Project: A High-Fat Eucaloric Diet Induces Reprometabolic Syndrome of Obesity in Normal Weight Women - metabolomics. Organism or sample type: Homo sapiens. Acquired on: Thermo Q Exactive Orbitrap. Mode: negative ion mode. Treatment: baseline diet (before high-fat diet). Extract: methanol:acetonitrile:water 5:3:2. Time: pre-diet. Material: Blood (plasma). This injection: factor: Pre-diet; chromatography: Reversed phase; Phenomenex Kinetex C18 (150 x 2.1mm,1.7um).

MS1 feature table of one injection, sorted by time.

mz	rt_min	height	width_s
128.009	3.62	7.4e4	8
206.076	3.62	7.4e4	3
162.054	3.62	6.5e4	5
171.042	3.63	9.7e4	18
211.081	3.63	7.7e4	4
289.096	3.63	5.1e4	2
117.932	3.64	9.2e4	4
98.011	3.65	7.0e4	5
83.000	3.66	8.3e4	15
166.025	3.66	8.3e4	7
94.979	3.66	7.3e4	5
96.044	3.66	6.3e4	3
144.922	3.66	6.3e4	4
186.041	3.66	3.0e5	12
177.041	3.66	2.4e5	18
165.041	3.66	2.3e5	23
93.027	3.66	1.8e5	33
148.014	3.66	1.7e5	14
175.025	3.66	1.6e5	6
144.030	3.66	1.5e5	13
213.053	3.66	1.5e5	14
160.025	3.66	1.5e5	13
164.057	3.66	1.5e5	21
239.069	3.66	1.2e5	30
218.068	3.66	1.2e5	10
106.010	3.66	1.2e5	11
117.027	3.66	1.1e5	24
221.058	3.66	1.1e5	16
201.052	3.66	8.9e4	16
139.014	3.66	8.4e4	16
121.022	3.66	8.1e4	8
66.016	3.66	7.5e4	14
76.987	3.66	7.5e4	6
129.032	3.66	6.7e4	2
194.047	3.66	6.5e4	3
106.047	3.66	6.5e4	4
117.008	3.66	6.3e4	3
109.003	3.67	2.7e5	11
80.000	3.67	2.5e5	4
106.003	3.67	2.3e5	14
212.057	3.67	1.6e5	17
121.003	3.67	1.6e5	6
205.966	3.67	1.4e5	8
189.041	3.67	1.4e5	16
126.030	3.67	1.4e5	19
131.011	3.67	1.0e5	4
201.041	3.67	8.7e4	7
106.051	3.67	7.9e4	2
109.014	3.67	7.5e4	6
150.049	3.67	7.3e4	3
160.014	3.67	7.1e4	6
176.065	3.67	6.7e4	9
106.046	3.68	1.2e5	15
154.025	3.68	7.9e4	16
114.948	3.68	7.5e4	6
467.287	3.68	7.0e4	7
190.036	3.69	1.5e5	13
127.014	3.69	1.2e5	47
79.016	3.69	9.5e4	8
106.028	3.69	8.1e4	5
277.004	3.69	5.7e4	3
121.027	3.69	3.1e5	17
198.042	3.69	1.7e5	13
172.026	3.69	1.6e5	12
216.052	3.69	1.0e5	11
262.988	3.69	8.0e4	8
92.013	3.69	7.1e4	5
190.109	3.69	6.3e4	4
240.108	3.69	4.6e4	2
248.080	3.71	9.5e4	6
116.923	3.72	3.7e5	9
132.922	3.72	2.2e5	9
108.046	3.72	1.2e5	7
76.987	3.72	1.1e5	3
203.068	3.72	1.0e5	13
195.042	3.72	9.8e4	5
116.893	3.72	9.4e4	9
162.086	3.72	8.3e4	3
473.385	3.72	7.7e4	4
163.098	3.72	7.7e4	3
215.093	3.72	7.7e4	18
180.041	3.72	7.5e4	9
137.071	3.72	7.4e4	4
179.020	3.72	7.1e4	4
160.087	3.72	6.8e4	6
124.058	3.72	6.7e4	5
140.939	3.73	9.5e4	12
213.097	3.73	7.3e4	4
182.950	3.73	1.8e5	10
109.022	3.73	5.8e4	1
108.027	3.73	4.8e4	3
126.066	3.74	6.8e4	4
258.100	3.74	5.5e4	2
100.925	3.74	9.0e4	8
142.943	3.74	5.7e4	2
201.957	3.75	1.2e5	14
180.033	3.75	9.9e4	3
185.074	3.75	9.7e4	4
159.942	3.75	8.9e4	10
151.070	3.75	8.6e4	3
534.354	3.75	7.8e4	4
113.071	3.75	6.7e4	2
92.013	3.75	5.0e4	2
885.551	3.75	2.8e5	4
156.944	3.75	1.9e5	17
178.066	3.75	1.2e5	5
174.933	3.75	9.4e4	11
376.297	3.75	8.3e4	3
866.466	3.75	8.0e4	3
207.088	3.75	7.1e4	5
688.582	3.75	6.0e4	2
595.495	3.76	3.1e5	4
134.893	3.76	2.9e5	2
716.525	3.76	2.9e5	4
898.492	3.76	2.3e5	4
288.073	3.76	2.2e5	1
194.049	3.76	1.7e5	2
794.571	3.76	1.6e5	3
790.538	3.76	9.4e4	2
467.287	3.76	9.3e4	4
779.575	3.76	8.6e4	3
253.217	3.76	6.3e4	4
207.105	3.76	6.2e4	5
445.369	3.76	5.9e4	2
161.913	3.77	7.8e4	3
201.906	3.77	7.2e4	3
272.821	3.77	3.5e4	5
160.935	3.78	4.1e5	5
866.593	3.78	4.0e5	6
256.846	3.78	3.1e5	4
844.608	3.78	6.1e4	2
174.886	3.78	5.9e4	8
722.515	3.78	5.2e4	2
816.533	3.78	4.0e4	4
93.511	3.78	3.7e4	4
351.203	3.78	1.6e5	3
864.577	3.78	1.2e5	6
717.528	3.78	1.1e5	4
164.034	3.78	7.9e4	2
257.847	3.78	7.7e4	3
830.594	3.78	7.7e4	3
724.530	3.78	7.1e4	4
792.551	3.78	7.0e4	2
832.608	3.78	5.7e4	2
146.965	3.78	3.5e4	3
285.083	3.79	3.6e5	6
894.549	3.79	2.4e5	2
778.564	3.79	1.8e5	5
850.561	3.79	1.8e5	2
91.842	3.79	1.4e5	2
252.904	3.79	8.7e4	2
129.975	3.79	8.0e4	3
857.676	3.79	7.5e4	4
342.873	3.79	6.6e4	2
453.272	3.79	6.3e4	2
185.915	3.79	6.3e4	3
802.561	3.79	6.3e4	4
920.564	3.79	4.9e4	2
876.576	3.79	4.8e4	2
189.016	3.79	4.5e4	2
242.176	3.79	3.1e4	3
196.022	3.79	3.4e5	1
91.002	3.79	3.3e5	2
248.961	3.79	3.2e5	2
180.972	3.79	3.2e5	2
101.932	3.79	3.0e5	3
173.056	3.79	2.6e5	1
262.976	3.79	2.2e5	2
145.923	3.79	1.6e5	4
387.115	3.79	1.6e5	1
316.948	3.79	1.2e5	2
330.964	3.79	1.1e5	2
154.995	3.79	9.7e4	1
159.040	3.79	9.6e4	2
102.955	3.79	9.3e4	3
102.931	3.79	7.9e4	3
102.018	3.79	7.5e4	3
804.577	3.79	7.1e4	4
167.020	3.79	6.9e4	3
274.886	3.79	5.9e4	2
320.891	3.79	5.4e4	2
130.050	3.79	5.0e4	2
264.935	3.79	4.7e4	1
142.050	3.79	4.6e4	33
202.047	3.79	3.9e4	1
564.331	3.80	3.6e5	3
524.279	3.80	2.8e5	3
137.034	3.80	2.7e5	87
128.958	3.80	1.9e5	3
342.000	3.80	1.4e5	1
480.310	3.80	1.3e5	5
634.335	3.80	1.2e5	2
98.938	3.80	1.1e5	4
636.351	3.80	1.1e5	3
478.295	3.80	1.0e5	5
365.004	3.80	9.7e4	1
461.965	3.80	9.3e4	1
341.109	3.80	7.6e4	3
411.983	3.80	7.1e4	1
538.316	3.80	6.7e4	2
142.928	3.80	6.2e4	3
656.319	3.80	5.5e4	2
632.319	3.80	4.7e4	1
278.950	3.80	4.2e4	2
125.023	3.80	2.9e4	1
200.889	3.80	2.6e4	2
834.530	3.81	3.9e5	6
194.988	3.81	2.1e5	3
71.012	3.81	2.1e5	7
348.998	3.81	1.3e5	3
908.565	3.81	1.1e5	4
276.992	3.81	8.0e4	2
117.054	3.81	7.6e4	4
843.588	3.81	6.0e4	5
401.131	3.81	5.2e4	2
810.530	3.81	5.1e4	5
84.989	3.81	4.7e4	2
608.320	3.81	4.1e4	2
344.980	3.81	3.3e4	1
347.003	3.81	3.5e5	3
348.001	3.81	2.7e5	4
155.990	3.81	2.4e5	1
142.974	3.81	2.2e5	3
122.032	3.81	1.0e5	7
209.004	3.81	1.0e5	3
170.006	3.81	7.7e4	1
105.018	3.81	7.6e4	12
203.082	3.81	7.4e4	2
648.351	3.81	5.9e4	2
115.002	3.81	5.0e4	11
156.990	3.82	2.7e5	3
578.347	3.82	2.5e5	4
476.279	3.82	1.8e5	3
172.997	3.82	1.5e5	4
137.023	3.82	1.1e5	6
198.931	3.82	1.0e5	8
792.580	3.82	6.9e4	7
164.071	3.82	4.5e4	3
664.383	3.82	4.3e4	2
351.998	3.82	3.8e4	1
694.395	3.82	2.9e4	2
517.245	3.82	8.9e4	3
650.367	3.82	6.9e4	5
213.085	3.82	6.6e4	7
131.070	3.82	5.6e4	11
223.020	3.82	5.3e4	2
506.325	3.82	4.7e4	2
872.696	3.82	3.8e4	3
272.884	3.83	2.1e5	3
156.944	3.83	1.7e5	4
146.024	3.83	7.2e4	16
552.332	3.83	6.1e4	7
114.948	3.83	6.1e4	5
638.369	3.83	5.9e4	6
302.964	3.83	4.8e4	8
652.384	3.83	4.5e4	4
666.400	3.83	3.8e4	3
144.044	3.83	3.8e4	4
303.961	3.83	3.6e4	1
192.911	3.84	1.5e5	21
165.018	3.84	1.3e5	8
215.010	3.84	1.1e5	15
241.092	3.84	1.1e5	5
110.071	3.84	1.0e5	5
143.070	3.84	9.7e4	25
171.019	3.84	5.9e4	7
171.138	3.84	5.3e4	27
176.894	3.84	5.0e4	2
227.201	3.84	5.0e4	5
288.948	3.84	4.9e4	9
339.928	3.84	4.8e4	9
519.261	3.84	4.3e4	1
297.244	3.84	4.0e4	4
138.019	3.84	3.5e4	4
281.249	3.84	1.6e5	5
106.043	3.84	8.2e4	13
171.077	3.84	5.8e4	10
114.055	3.84	5.8e4	4
171.047	3.84	5.3e4	11
201.113	3.84	4.2e4	5
162.019	3.84	3.9e4	4
253.217	3.84	3.8e4	3
344.006	3.85	1.9e5	8
81.044	3.85	1.3e5	12
365.219	3.85	7.7e4	4
124.059	3.85	5.8e4	9
113.023	3.85	4.7e4	23
183.934	3.85	4.6e4	2
131.081	3.85	3.1e5	8
162.066	3.85	2.9e5	25
189.078	3.85	2.3e5	23
198.078	3.85	2.2e5	3
156.056	3.85	1.6e5	3
158.071	3.85	1.5e5	3
202.073	3.85	1.4e5	3
183.067	3.85	1.4e5	9
111.055	3.85	1.3e5	32
115.029	3.85	1.3e5	20
164.082	3.85	1.3e5	20
169.051	3.85	1.1e5	3
158.046	3.85	1.0e5	3
171.498	3.85	9.8e4	6
214.073	3.85	9.8e4	3
201.957	3.85	8.2e4	7
196.062	3.85	7.9e4	6
155.035	3.85	7.9e4	11
638.277	3.85	7.3e4	6
640.294	3.85	6.9e4	7
228.089	3.85	6.6e4	3
146.046	3.85	6.6e4	2
172.051	3.85	6.4e4	23
190.062	3.85	6.3e4	3
129.045	3.85	6.1e4	3
158.035	3.85	6.0e4	7
187.119	3.85	5.8e4	4
126.066	3.85	5.5e4	26
134.054	3.85	5.1e4	11
147.030	3.85	4.7e4	2
126.055	3.85	4.4e4	31
325.185	3.85	4.3e4	2
151.070	3.85	4.2e4	21
134.059	3.85	4.1e4	2
160.070	3.85	3.7e4	14
500.279	3.86	3.8e5	5
172.062	3.86	2.0e5	10
88.039	3.86	9.9e4	3
191.093	3.86	8.6e4	20
171.102	3.86	8.5e4	14
152.082	3.86	5.8e4	12
217.046	3.86	5.3e4	5
201.135	3.86	1.2e5	4
145.061	3.86	9.7e4	4
203.030	3.86	6.1e4	8
172.070	3.86	5.8e4	9
279.233	3.86	5.7e4	9
521.276	3.86	4.5e4	2
167.020	3.86	4.0e4	2
232.975	3.86	3.9e4	3
316.890	3.86	3.7e4	3
127.039	3.86	3.1e4	5
219.851	3.87	1.2e5	15
241.145	3.87	4.9e4	8
175.861	3.87	3.7e4	11
240.161	3.87	3.1e4	2
103.002	3.88	1.7e5	5
233.867	3.88	1.4e5	7
238.969	3.88	8.5e4	13
116.914	3.88	6.3e4	14
299.045	3.88	4.9e4	13
254.998	3.88	4.9e4	6
138.970	3.88	3.6e4	5
272.939	3.88	3.5e4	3
221.963	3.88	3.5e4	9
390.313	3.89	1.6e5	7
612.262	3.89	1.5e5	5
142.943	3.89	7.2e4	12
116.071	3.89	7.0e4	8
104.034	3.89	6.3e4	7
376.297	3.89	5.5e4	7
230.909	3.89	4.6e4	14
555.350	3.89	3.7e5	6
271.941	3.89	2.8e5	14
232.869	3.89	1.4e5	10
244.925	3.89	8.5e4	13
325.913	3.89	7.8e4	9
168.042	3.89	6.9e4	2
622.335	3.89	5.3e4	7
290.964	3.89	4.8e4	6
211.919	3.90	1.0e5	20
289.897	3.90	7.2e4	17
228.064	3.90	7.1e4	3
242.080	3.90	6.1e4	6
116.941	3.90	5.1e4	4
112.936	3.90	5.0e4	5
299.099	3.90	2.2e5	11
176.970	3.90	1.4e5	17
174.863	3.90	6.9e4	13
608.319	3.90	5.8e4	7
178.965	3.90	5.3e4	16
311.897	3.90	4.7e4	7
106.037	3.90	4.7e4	12
146.046	3.90	4.6e4	7
117.932	3.90	4.1e4	12
224.094	3.90	3.9e4	4
187.081	3.90	3.4e4	3
222.955	3.91	2.1e5	15
100.003	3.91	1.7e5	9
230.105	3.91	4.1e4	18
134.059	3.91	3.8e4	5
239.105	3.91	3.5e4	5
324.915	3.91	3.4e4	4
177.967	3.92	3.8e5	17
130.086	3.92	1.2e5	7
274.879	3.92	7.0e4	2
98.971	3.92	6.5e4	4
118.943	3.92	3.7e4	13
84.989	3.92	3.5e4	18
242.941	3.92	3.3e4	3
83.026	3.92	2.9e4	1
118.923	3.92	2.7e5	5
